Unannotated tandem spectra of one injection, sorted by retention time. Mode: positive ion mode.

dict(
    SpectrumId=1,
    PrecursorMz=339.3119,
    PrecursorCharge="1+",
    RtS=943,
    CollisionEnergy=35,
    peak_list={
    210.209: 33.4,
    252.254: 5.1,
    280.215: 100.0
}
)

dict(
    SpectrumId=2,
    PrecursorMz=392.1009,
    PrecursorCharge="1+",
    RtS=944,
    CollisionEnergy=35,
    peak_list={
    126.036: 4.3,
    144.100: 100.0,
    145.095: 7.9,
    149.021: 5.1,
    187.141: 1.2,
    278.887: 2.2,
    306.146: 48.6,
    307.162: 7.1,
    348.066: 13.7,
    349.107: 2.6,
    374.059: 9.4,
    375.170: 1.3
}
)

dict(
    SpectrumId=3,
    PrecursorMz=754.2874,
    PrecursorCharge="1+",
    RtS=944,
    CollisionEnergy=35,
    peak_list={
    276.129: 29.6,
    293.950: 3.6,
    479.096: 100.0
}
)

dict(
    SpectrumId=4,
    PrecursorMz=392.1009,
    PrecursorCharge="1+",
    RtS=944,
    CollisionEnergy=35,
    peak_list={
    126.079: 4.2,
    144.061: 100.0,
    145.171: 8.9,
    306.111: 50.6,
    307.177: 7.4,
    348.153: 17.1,
    349.114: 3.1,
    374.128: 9.3,
    375.229: 1.6
}
)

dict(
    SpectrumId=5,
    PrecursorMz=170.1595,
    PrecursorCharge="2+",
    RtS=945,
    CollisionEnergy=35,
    peak_list={
    58.181: 28.2,
    59.124: 37.8,
    60.211: 16.4,
    72.293: 2.2,
    92.218: 1.5,
    110.042: 2.3,
    112.564: 2.9,
    126.059: 1.3,
    126.886: 1.1,
    127.995: 1.0,
    129.051: 3.5,
    140.680: 12.5,
    142.172: 1.8,
    152.039: 2.5,
    182.220: 3.5,
    184.130: 1.2,
    210.305: 3.5,
    225.228: 1.7,
    238.208: 60.5,
    239.362: 5.3,
    252.196: 100.0,
    253.259: 7.2,
    266.202: 8.2,
    267.196: 1.3,
    268.336: 2.1,
    280.193: 32.9,
    281.322: 3.8,
    282.371: 3.1
}
)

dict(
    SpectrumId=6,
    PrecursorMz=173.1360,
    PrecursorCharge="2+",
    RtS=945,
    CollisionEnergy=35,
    peak_list={
    72.129: 5.5,
    77.182: 1.1,
    100.163: 100.0,
    101.154: 1.6,
    120.098: 7.8,
    131.074: 3.8,
    132.036: 14.8,
    149.288: 1.2,
    155.032: 2.4,
    218.170: 33.5,
    246.179: 53.3,
    247.241: 2.0,
    300.368: 1.2
}
)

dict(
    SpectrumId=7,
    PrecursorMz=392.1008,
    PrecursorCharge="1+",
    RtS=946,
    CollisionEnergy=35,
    peak_list={
    126.106: 4.2,
    144.059: 100.0,
    145.111: 6.4,
    149.129: 2.7,
    187.058: 1.1,
    306.156: 47.9,
    307.177: 7.1,
    348.110: 17.0,
    349.094: 2.3,
    374.095: 9.2,
    375.208: 1.6
}
)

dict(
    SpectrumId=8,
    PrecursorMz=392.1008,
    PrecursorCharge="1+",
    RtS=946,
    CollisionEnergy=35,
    peak_list={
    126.080: 4.5,
    144.079: 100.0,
    145.103: 8.9,
    306.153: 49.5,
    307.226: 8.3,
    348.082: 15.9,
    349.226: 2.4,
    374.090: 9.2,
    375.174: 1.7
}
)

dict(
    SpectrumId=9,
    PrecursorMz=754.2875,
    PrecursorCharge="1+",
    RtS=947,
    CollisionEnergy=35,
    peak_list={
    276.096: 29.3,
    294.169: 4.7,
    478.957: 100.0,
    672.308: 1.3,
    738.907: 1.1,
    743.457: 2.6
}
)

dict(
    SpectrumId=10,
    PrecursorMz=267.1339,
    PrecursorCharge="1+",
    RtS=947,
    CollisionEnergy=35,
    peak_list={
    121.156: 100.0,
    138.114: 78.3,
    221.240: 11.8,
    250.194: 89.2
}
)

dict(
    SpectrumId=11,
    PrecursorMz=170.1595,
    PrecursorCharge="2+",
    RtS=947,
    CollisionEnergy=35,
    peak_list={
    58.164: 24.8,
    59.180: 33.5,
    60.194: 15.7,
    72.105: 1.6,
    92.208: 1.2,
    110.129: 4.1,
    112.109: 1.6,
    112.765: 1.9,
    128.827: 5.6,
    140.682: 12.6,
    142.059: 4.4,
    152.047: 4.2,
    182.154: 4.5,
    209.655: 1.1,
    210.287: 4.3,
    225.078: 1.9,
    238.229: 54.1,
    239.350: 2.9,
    252.226: 100.0,
    253.329: 5.7,
    266.207: 6.3,
    268.244: 2.2,
    280.195: 31.2,
    281.176: 5.4,
    282.203: 2.6
}
)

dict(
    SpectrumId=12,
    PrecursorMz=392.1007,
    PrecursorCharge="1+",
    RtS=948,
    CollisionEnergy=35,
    peak_list={
    126.086: 4.2,
    144.054: 100.0,
    145.183: 6.6,
    149.019: 2.8,
    306.125: 50.8,
    307.210: 6.0,
    348.129: 14.3,
    349.083: 1.8,
    374.081: 9.7,
    375.229: 1.4
}
)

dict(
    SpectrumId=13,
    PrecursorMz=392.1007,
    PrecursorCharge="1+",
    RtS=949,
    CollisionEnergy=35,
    peak_list={
    126.119: 4.3,
    144.073: 100.0,
    145.105: 7.2,
    306.131: 51.7,
    307.154: 7.5,
    348.127: 16.8,
    349.187: 2.4,
    374.113: 9.9,
    375.177: 1.2
}
)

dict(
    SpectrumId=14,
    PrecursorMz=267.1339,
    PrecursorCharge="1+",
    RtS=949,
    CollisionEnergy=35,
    peak_list={
    121.091: 100.0,
    138.058: 77.1,
    221.149: 11.2,
    250.097: 100.0,
    252.012: 1.3
}
)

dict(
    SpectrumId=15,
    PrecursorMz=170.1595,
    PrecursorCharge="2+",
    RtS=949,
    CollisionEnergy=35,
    peak_list={
    58.188: 28.2,
    59.164: 35.8,
    60.263: 15.7,
    92.129: 3.2,
    97.254: 1.7,
    110.143: 4.0,
    112.282: 3.7,
    126.026: 2.7,
    128.794: 7.1,
    140.656: 17.8,
    142.059: 3.0,
    146.879: 2.1,
    152.214: 4.1,
    153.072: 1.6,
    161.073: 1.6,
    182.157: 3.8,
    184.415: 1.6,
    210.302: 5.2,
    238.196: 48.8,
    239.174: 5.8,
    252.238: 100.0,
    253.348: 8.7,
    266.311: 9.5,
    267.440: 1.6,
    268.250: 2.5,
    280.237: 39.6,
    281.225: 11.1,
    282.303: 3.2
}
)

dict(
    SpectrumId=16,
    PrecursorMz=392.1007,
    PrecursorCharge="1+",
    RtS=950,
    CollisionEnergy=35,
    peak_list={
    126.081: 4.1,
    144.080: 100.0,
    145.102: 6.7,
    149.042: 4.8,
    167.050: 1.3,
    278.839: 1.6,
    306.161: 53.2,
    307.236: 5.7,
    348.097: 13.9,
    349.148: 1.0,
    374.096: 9.7,
    375.197: 1.7
}
)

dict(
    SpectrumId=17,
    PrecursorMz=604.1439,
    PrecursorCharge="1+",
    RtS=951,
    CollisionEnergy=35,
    peak_list={
    207.141: 2.2,
    208.131: 2.0,
    236.025: 3.7,
    259.166: 2.0,
    264.053: 74.2,
    274.022: 3.7,
    297.153: 5.5,
    322.133: 3.5,
    327.264: 2.2,
    339.038: 8.2,
    347.278: 1.9,
    354.013: 1.9,
    365.144: 2.7,
    372.131: 7.6,
    393.009: 33.0,
    404.855: 2.4,
    411.218: 1.7,
    423.015: 1.7,
    440.250: 2.6,
    450.092: 1.5,
    457.043: 49.2,
    468.030: 25.4,
    475.041: 77.7,
    486.095: 8.0,
    511.037: 7.1,
    529.228: 44.5,
    586.013: 100.0,
    587.181: 3.2
}
)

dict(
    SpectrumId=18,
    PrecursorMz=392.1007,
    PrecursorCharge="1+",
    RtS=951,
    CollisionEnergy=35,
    peak_list={
    126.121: 4.4,
    144.127: 100.0,
    145.090: 6.8,
    306.153: 48.4,
    307.156: 6.4,
    348.131: 15.9,
    349.187: 2.5,
    374.109: 9.4,
    375.121: 1.5
}
)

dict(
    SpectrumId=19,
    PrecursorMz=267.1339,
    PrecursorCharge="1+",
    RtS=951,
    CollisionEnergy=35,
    peak_list={
    121.092: 96.7,
    138.060: 79.7,
    221.164: 13.0,
    250.137: 100.0,
    251.900: 1.8
}
)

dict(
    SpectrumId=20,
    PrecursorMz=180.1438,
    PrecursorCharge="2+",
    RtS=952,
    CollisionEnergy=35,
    peak_list={
    58.167: 34.2,
    59.164: 39.8,
    60.215: 16.8,
    72.240: 2.5,
    120.204: 2.7,
    129.725: 1.7,
    150.748: 4.3,
    153.245: 1.1,
    201.169: 10.3,
    202.238: 7.2,
    210.279: 3.4,
    216.205: 69.2,
    217.231: 6.9,
    218.258: 2.1,
    244.246: 4.6,
    260.193: 1.1,
    286.259: 100.0,
    287.251: 9.6,
    288.313: 3.4,
    300.265: 53.3,
    301.192: 28.4,
    302.305: 8.2
}
)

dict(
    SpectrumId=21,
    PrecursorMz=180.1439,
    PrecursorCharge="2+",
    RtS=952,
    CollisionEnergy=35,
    peak_list={
    58.199: 43.5,
    59.185: 42.4,
    60.209: 19.1,
    72.267: 1.6,
    123.241: 1.1,
    129.768: 1.9,
    138.182: 1.3,
    140.108: 1.6,
    150.612: 3.7,
    151.486: 1.9,
    161.121: 1.2,
    163.109: 4.0,
    201.158: 15.6,
    202.208: 6.1,
    203.174: 1.2,
    210.137: 2.7,
    216.192: 71.4,
    217.264: 12.3,
    218.178: 3.5,
    244.144: 3.8,
    245.278: 1.1,
    286.216: 100.0,
    287.170: 21.7,
    288.317: 6.6,
    300.277: 46.2,
    301.128: 33.3,
    302.332: 14.5,
    303.341: 1.0
}
)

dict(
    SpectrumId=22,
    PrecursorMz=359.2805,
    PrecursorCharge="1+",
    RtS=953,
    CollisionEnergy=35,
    peak_list={
    216.211: 1.1,
    244.214: 40.5,
    272.224: 13.4,
    300.184: 100.0
}
)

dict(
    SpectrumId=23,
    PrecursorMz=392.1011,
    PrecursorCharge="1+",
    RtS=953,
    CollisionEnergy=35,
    peak_list={
    126.068: 4.0,
    144.060: 100.0,
    149.070: 5.9,
    167.022: 1.0,
    279.045: 2.2,
    306.113: 54.0,
    348.184: 17.0,
    374.139: 9.6
}
)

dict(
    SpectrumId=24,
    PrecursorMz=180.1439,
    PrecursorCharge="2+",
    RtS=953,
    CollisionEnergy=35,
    peak_list={
    58.172: 38.7,
    59.176: 45.0,
    60.207: 19.0,
    72.182: 2.1,
    120.118: 1.7,
    129.946: 1.8,
    141.752: 1.3,
    150.697: 2.8,
    201.164: 11.7,
    202.253: 6.9,
    210.166: 3.5,
    216.203: 74.8,
    217.243: 9.1,
    218.177: 3.6,
    244.205: 6.2,
    256.372: 1.1,
    286.211: 100.0,
    287.285: 17.7,
    288.204: 4.7,
    300.222: 51.2,
    301.236: 33.8,
    302.225: 12.2,
    303.139: 1.0
}
)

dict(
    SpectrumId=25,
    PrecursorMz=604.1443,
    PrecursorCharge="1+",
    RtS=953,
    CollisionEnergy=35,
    peak_list={
    207.111: 2.2,
    208.119: 1.3,
    236.108: 4.1,
    264.035: 67.5,
    274.003: 3.6,
    297.077: 7.4,
    322.123: 4.4,
    339.007: 9.5,
    347.249: 2.6,
    354.129: 1.7,
    357.053: 1.6,
    365.175: 2.5,
    372.080: 7.0,
    393.007: 32.4,
    405.149: 1.5,
    411.285: 1.5,
    423.035: 2.7,
    440.030: 2.1,
    450.202: 1.8,
    457.030: 46.3,
    468.105: 24.5,
    475.006: 76.2,
    486.180: 7.9,
    511.136: 6.9,
    529.171: 43.6,
    568.003: 1.5,
    586.053: 100.0,
    587.131: 3.1
}
)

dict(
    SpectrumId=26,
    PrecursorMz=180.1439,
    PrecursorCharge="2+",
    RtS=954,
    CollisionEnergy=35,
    peak_list={
    58.131: 38.3,
    59.177: 42.3,
    60.224: 17.8,
    72.147: 2.1,
    120.233: 2.1,
    129.779: 2.5,
    141.616: 2.5,
    150.940: 5.7,
    201.179: 12.0,
    202.254: 6.6,
    210.208: 3.7,
    216.204: 73.5,
    217.240: 11.3,
    218.179: 3.7,
    244.257: 4.9,
    286.223: 100.0,
    287.227: 17.1,
    288.209: 6.5,
    300.258: 35.8,
    301.199: 36.7,
    302.265: 10.7,
    303.304: 1.6
}
)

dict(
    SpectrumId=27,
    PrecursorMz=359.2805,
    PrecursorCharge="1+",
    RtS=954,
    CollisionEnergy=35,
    peak_list={
    244.216: 40.2,
    272.283: 12.3,
    300.246: 100.0
}
)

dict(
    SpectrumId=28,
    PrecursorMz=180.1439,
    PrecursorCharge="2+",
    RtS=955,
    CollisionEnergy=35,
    peak_list={
    58.163: 39.5,
    59.181: 40.5,
    60.187: 15.1,
    72.146: 2.5,
    120.175: 2.7,
    141.973: 2.0,
    150.758: 3.8,
    201.178: 12.8,
    202.206: 6.4,
    210.101: 2.7,
    216.183: 72.3,
    217.175: 10.3,
    218.125: 2.5,
    244.213: 4.9,
    286.176: 100.0,
    287.271: 21.9,
    288.352: 2.6,
    300.218: 39.8,
    301.226: 35.7,
    302.165: 9.5,
    303.228: 1.2
}
)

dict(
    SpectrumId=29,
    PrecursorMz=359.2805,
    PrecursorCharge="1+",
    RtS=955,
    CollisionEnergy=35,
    peak_list={
    216.204: 1.3,
    244.235: 40.6,
    245.174: 33.8,
    272.296: 13.0,
    300.221: 86.8,
    301.187: 100.0
}
)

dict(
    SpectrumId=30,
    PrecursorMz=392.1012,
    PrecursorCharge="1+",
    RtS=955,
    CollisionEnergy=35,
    peak_list={
    126.121: 4.5,
    144.081: 100.0,
    149.044: 12.3,
    167.000: 2.8,
    187.044: 1.4,
    259.982: 1.5,
    279.025: 4.7,
    306.183: 53.7,
    348.150: 16.7,
    374.098: 10.0
}
)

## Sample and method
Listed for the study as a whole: Physcomitrium patens, blank sample
Mass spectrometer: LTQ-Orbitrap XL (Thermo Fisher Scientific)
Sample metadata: tissue: gametophore; organism: Physcomitrium patens; strain: Gransden; treatment: control
Data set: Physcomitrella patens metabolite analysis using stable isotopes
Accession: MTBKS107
